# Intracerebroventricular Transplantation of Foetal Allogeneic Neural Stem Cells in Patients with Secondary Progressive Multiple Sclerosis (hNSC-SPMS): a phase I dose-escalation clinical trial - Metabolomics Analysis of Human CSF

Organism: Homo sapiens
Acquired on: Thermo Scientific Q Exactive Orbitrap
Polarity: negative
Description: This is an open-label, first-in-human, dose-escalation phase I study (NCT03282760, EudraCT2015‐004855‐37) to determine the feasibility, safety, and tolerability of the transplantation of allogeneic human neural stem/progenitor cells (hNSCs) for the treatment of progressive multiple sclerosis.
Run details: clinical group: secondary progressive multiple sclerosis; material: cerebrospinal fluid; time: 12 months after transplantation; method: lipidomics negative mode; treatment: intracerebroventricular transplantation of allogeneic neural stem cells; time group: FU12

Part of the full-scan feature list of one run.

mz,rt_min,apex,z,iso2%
602.0572,2.00,8.2e4,-,-
208.9754,2.00,7.0e4,-,-
472.0655,2.00,6.7e4,-,-
419.0502,2.00,6.2e4,-,-
457.0643,2.00,6.2e4,-,-
164.8210,2.00,6.0e4,-,-
745.1386,2.00,5.6e4,-,-
581.0494,2.00,5.5e4,-,-
596.1018,2.00,5.0e4,1,-
148.8207,2.00,4.9e4,-,-
473.1089,2.00,4.6e4,-,-
287.0446,2.00,4.4e4,-,-
506.0151,2.00,4.2e4,-,-
479.1083,2.00,4.1e4,-,-
360.0841,2.00,4.1e4,-,-
453.0922,2.00,3.6e4,-,-
259.1194,2.00,3.4e4,-,-
493.1240,2.00,3.3e4,-,-
465.0927,2.00,2.8e4,-,-
473.0628,2.00,2.6e4,-,-
527.0202,2.00,2.6e4,-,-
257.2395,2.00,2.1e4,-,-
281.2489,2.00,1.7e4,-,-
288.1818,2.00,1.7e4,-,-
173.0243,2.01,9.8e4,-,-
595.1011,2.01,5.5e4,-,-
191.9831,2.01,4.8e4,-,-
154.9463,2.01,4.7e4,-,-
389.2908,2.01,4.2e4,-,-
281.0159,2.01,3.2e4,-,-
228.9659,2.01,3.2e4,-,-
429.0187,2.01,2.9e4,-,-
302.0230,2.01,2.9e4,-,-
228.1238,2.01,2.6e4,-,-
361.0813,2.01,2.5e4,-,-
279.1639,2.01,2.3e4,-,-
431.0873,2.01,2.1e4,-,-
378.9843,2.01,1.8e4,-,-
156.0656,2.01,1.8e4,-,-
427.0675,2.01,1.3e4,-,-
149.1980,2.02,1.2e5,-,-
313.6568,2.02,1.1e5,1,-
159.9447,2.02,1.0e5,-,-
297.5814,2.02,9.1e4,1,-
179.9040,2.02,7.3e4,-,-
296.5100,2.02,7.0e4,-,-
137.0264,2.02,4.3e4,-,-
221.1543,2.02,3.0e4,-,-
594.1231,2.02,2.9e4,-,-
174.1127,2.02,2.8e4,-,-
251.1401,2.02,2.4e4,-,-
158.8577,2.02,2.4e4,-,-
182.0928,2.02,2.3e4,-,-
231.1346,2.02,2.2e4,-,-
211.1334,2.02,1.5e4,-,-
301.0406,2.03,9.8e4,-,-
223.3753,2.03,5.8e4,-,-
430.0170,2.03,4.7e4,1,-
296.5191,2.03,3.5e4,-,-
264.9833,2.03,2.5e4,-,-
434.0124,2.03,2.5e4,-,-
201.3222,2.03,1.7e4,-,-
178.5021,2.03,1.5e4,-,-
245.1507,2.03,1.3e4,-,-
316.0580,2.04,7.2e4,-,-
367.2128,2.04,4.3e4,-,-
312.5075,2.04,4.2e4,-,-
376.0241,2.04,2.1e4,-,-
432.1241,2.04,2.1e4,-,-
215.0928,2.04,1.7e4,-,-
226.1443,2.04,3.3e4,-,-
351.0523,2.04,2.8e4,-,-
353.2008,2.05,2.8e4,-,-
193.1089,2.05,1.1e4,-,-
158.0812,2.06,2.1e4,-,-
478.2533,2.06,1.8e4,-,-
488.1084,2.06,1.7e4,-,-
595.1216,2.06,1.6e4,-,-
255.1716,2.06,1.5e4,-,-
360.0169,2.06,1.3e4,-,-
233.1544,2.07,9.6e4,1,-
269.2486,2.07,4.4e4,-,-
167.0897,2.07,2.5e4,-,-
288.1816,2.07,1.9e4,-,-
154.0499,2.07,1.8e4,-,-
125.0708,2.07,1.8e4,-,-
498.0944,2.07,1.6e4,-,-
151.0602,2.07,1.5e4,-,-
157.0608,2.08,2.2e4,-,-
216.1237,2.08,2.1e4,-,-
177.9673,2.08,1.2e4,-,-
308.1622,2.08,1.1e4,-,-
165.0657,2.09,3.1e4,-,-
284.1699,2.09,2.4e4,-,-
257.1509,2.09,1.8e4,-,-
451.0237,2.09,1.8e4,-,-
217.1090,2.09,1.8e4,-,-
191.0931,2.09,1.5e4,-,-
156.1019,2.09,1.3e4,-,-
249.1356,2.09,1.3e4,-,-
